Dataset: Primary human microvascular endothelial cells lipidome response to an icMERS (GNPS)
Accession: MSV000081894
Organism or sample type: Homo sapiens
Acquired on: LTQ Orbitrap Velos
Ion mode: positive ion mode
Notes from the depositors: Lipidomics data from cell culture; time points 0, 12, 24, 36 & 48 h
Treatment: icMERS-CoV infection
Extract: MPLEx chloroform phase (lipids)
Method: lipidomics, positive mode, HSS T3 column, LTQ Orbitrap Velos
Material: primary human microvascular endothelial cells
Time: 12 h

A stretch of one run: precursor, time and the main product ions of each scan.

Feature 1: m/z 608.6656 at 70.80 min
591.7275 | 53; 590.7342 | 100; 589.7256 | 37; 552.4897 | 19; 370.3590 | 20; 328.3864 | 16; 300.3656 | 33

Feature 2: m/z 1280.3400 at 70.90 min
1262.6157 | 11; 1246.2103 | 9; 507.1081 | 16; 506.2158 | 33; 505.1494 | 54; 504.1360 | 35; 503.1229 | 34; 433.1799 | 11; 432.1268 | 26; 431.1151 | 77; 430.0922 | 40; 429.0661 | 68; 358.9980 | 13; 358.1035 | 15; 357.1577 | 59; 356.1101 | 69; 355.0808 | 100; 344.2009 | 9; 343.0767 | 17; 342.0110 | 13; 340.9968 | 34; 327.0007 | 22; 326.0804 | 11; 324.9560 | 21; 283.1030 | 23; 282.0886 | 24; 281.0394 | 47; 267.0381 | 13

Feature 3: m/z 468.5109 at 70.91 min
468.5118 | 30; 424.4857 | 4; 412.4500 | 10; 394.4382 | 1; 356.3875 | 100; 340.3925 | 33; 339.3845 | 2; 338.3768 | 68; 324.3618 | 2; 282.3149 | 5; 272.2943 | 1; 268.2990 | 1; 254.2840 | 2

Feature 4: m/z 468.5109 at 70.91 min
412.4565 | 14; 357.1588 | 4; 356.4073 | 100; 340.4136 | 34; 339.4113 | 38; 272.3216 | 3

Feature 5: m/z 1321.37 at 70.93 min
1312.7390 | 31; 1304.2573 | 33; 1303.5898 | 100; 1290.5231 | 19; 1275.7157 | 26; 1265.1992 | 15; 1233.3480 | 32; 1221.2981 | 15; 1220.3259 | 18; 1211.3284 | 11; 1191.2238 | 24; 1149.0345 | 22; 1069.5182 | 11; 1058.4402 | 13; 1050.0414 | 13; 1049.3516 | 11; 964.8833 | 14; 936.9768 | 16; 813.7973 | 16; 739.8942 | 19; 710.6115 | 33; 681.4354 | 23; 653.5361 | 11; 641.9584 | 11; 627.6350 | 12; 598.4239 | 15; 500.3659 | 12; 375.1199 | 12

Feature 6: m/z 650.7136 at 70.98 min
633.7659 | 100; 633.1320 | 33; 632.1123 | 6; 620.8563 | 2; 590.7973 | 1; 398.3861 | 7; 368.3925 | 6; 356.3905 | 9; 340.3574 | 1; 338.3848 | 1; 328.3434 | 3; 326.3881 | 1; 323.3707 | 6; 311.2885 | 2; 310.3666 | 20; 300.3270 | 9; 295.3244 | 6; 195.2057 | 1; 183.2281 | 2; 181.1674 | 1; 169.1678 | 1; 167.2034 | 1; 153.1219 | 3; 127.0953 | 1

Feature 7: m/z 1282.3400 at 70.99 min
1282.3271 | 89; 1265.4015 | 19; 1264.2936 | 26; 507.0743 | 53; 506.1282 | 64; 505.2635 | 62; 504.2027 | 31; 434.0065 | 19; 433.1667 | 36; 432.0759 | 58; 431.0930 | 96; 430.1505 | 52; 429.0761 | 64; 359.0983 | 19; 358.1695 | 42; 357.0989 | 100; 356.1246 | 66; 355.0405 | 94; 345.0450 | 26; 344.0969 | 21; 343.0225 | 44; 342.1113 | 34; 341.0609 | 23; 327.1064 | 20; 283.0202 | 44; 282.0407 | 35; 281.0768 | 28; 267.1734 | 20

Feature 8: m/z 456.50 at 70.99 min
456.5006 | 5; 368.4143 | 1; 340.3836 | 4; 339.3812 | 3; 312.3510 | 3; 311.3492 | 4; 302.3312 | 93; 301.3280 | 100; 300.3247 | 25; 117.1069 | 1; 112.9122 | 1

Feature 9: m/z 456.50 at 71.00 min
339.3542 | 1; 302.3462 | 100

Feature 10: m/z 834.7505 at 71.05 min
817.8253 | 20; 817.1216 | 3; 799.8257 | 2; 603.5743 | 3; 591.5800 | 4; 589.5890 | 18; 577.5677 | 17; 575.5388 | 30; 565.5454 | 1; 563.5430 | 100; 561.5725 | 31; 551.6201 | 1; 549.5539 | 53; 547.5468 | 8; 537.5319 | 14; 535.5223 | 59; 533.6444 | 1; 523.5887 | 1; 521.5241 | 4; 509.6156 | 2; 507.6004 | 3; 313.3226 | 1; 184.0335 | 1

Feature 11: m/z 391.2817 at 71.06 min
373.4554 | 4; 279.8620 | 2; 279.1355 | 89; 261.2683 | 12; 167.0100 | 20; 149.0067 | 100; 113.1324 | 30; 71.0890 | 14

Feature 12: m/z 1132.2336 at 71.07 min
582.6432 | 19; 581.6401 | 100; 580.6365 | 79; 564.6341 | 2; 563.6295 | 8; 562.6259 | 6; 554.6121 | 18; 553.6090 | 91; 552.6058 | 81; 536.5999 | 1; 535.5981 | 7; 534.5954 | 7; 353.3961 | 3; 352.3926 | 5; 328.3562 | 1; 325.3648 | 6; 324.3613 | 11; 301.3285 | 2; 300.3248 | 5; 298.3369 | 2; 297.3334 | 18; 296.3301 | 40; 282.3144 | 1; 269.3026 | 2; 268.2990 | 6
